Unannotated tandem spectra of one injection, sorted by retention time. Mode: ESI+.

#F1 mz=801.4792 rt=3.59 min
# tall (above 33% of base peak)
370.218; 456.260; 500.311; 501.315; 582.745; 587.349; 626.372; 652.373; 670.383; 671.383; 689.035; 692.115; 783.475; 801.480

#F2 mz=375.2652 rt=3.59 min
# tall (above 33% of base peak)
116.075; 116.107; 158.122; 226.149; 276.897; 292.807; 302.811; 304.937; 316.882; 330.929; 335.893; 337.218; 338.909; 355.135

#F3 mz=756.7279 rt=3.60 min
# tall (above 33% of base peak)
187.111
# medium (8-33%)
136.080; 188.117; 260.204; 402.208; 424.234; 459.208; 471.819; 587.829; 609.323; 644.015; 726.592; 753.728; 754.319

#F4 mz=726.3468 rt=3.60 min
# tall (above 33% of base peak)
182.082; 185.167; 213.163; 214.168; 245.079; 300.194; 514.294; 567.444; 582.476; 622.940; 642.382; 683.685; 718.248; 726.355

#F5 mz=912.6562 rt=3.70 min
# tall (above 33% of base peak)
130.120; 193.093; 421.121; 536.670; 629.189; 728.675; 751.419; 818.366; 843.331; 854.109; 872.628; 873.710; 882.403; 908.912

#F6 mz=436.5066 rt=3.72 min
# tall (above 33% of base peak)
102.060; 129.106; 226.122; 257.202; 314.195; 329.374; 350.868; 353.004; 353.812; 378.873; 390.857; 400.374; 407.189; 410.839

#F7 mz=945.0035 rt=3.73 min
# tall (above 33% of base peak)
945.003
# medium (8-33%)
132.077; 244.130; 257.170; 484.079; 736.302; 806.533; 877.886; 879.756; 883.615; 888.585; 901.464; 932.894; 934.141

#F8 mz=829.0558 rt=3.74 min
# tall (above 33% of base peak)
244.128; 429.209; 516.151; 636.283; 637.307; 645.801; 667.258; 713.248; 722.623; 725.718; 736.135; 754.712; 825.956; 826.962

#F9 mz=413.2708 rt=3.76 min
# tall (above 33% of base peak)
260.191; 267.181; 274.893; 314.866; 316.862; 320.846; 332.865; 340.952; 350.892; 352.882; 367.207; 370.884; 371.891; 379.679

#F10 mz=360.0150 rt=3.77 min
# tall (above 33% of base peak)
175.059; 208.911; 222.035; 273.006; 292.900; 299.904; 300.859; 308.923; 310.921; 326.110; 327.884; 338.910; 341.875; 342.214

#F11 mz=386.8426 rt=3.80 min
# tall (above 33% of base peak)
149.063; 178.088; 223.109; 252.873; 280.845; 281.900; 299.892; 317.114; 321.372; 326.884; 328.894; 336.897; 353.382; 380.109

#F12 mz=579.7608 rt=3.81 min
# tall (above 33% of base peak)
300.151; 480.508; 489.726; 523.724; 547.624; 579.756
# medium (8-33%)
104.054; 182.082; 295.175; 439.875; 518.767; 523.215; 523.292; 567.207

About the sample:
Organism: Homo sapiens
Acquired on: maXis
This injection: material: sputum; method: Bruker maXis qTOF, positive mode, LC-MS/MS; clinical group: cystic fibrosis; extract: ethyl acetate then methanol
Data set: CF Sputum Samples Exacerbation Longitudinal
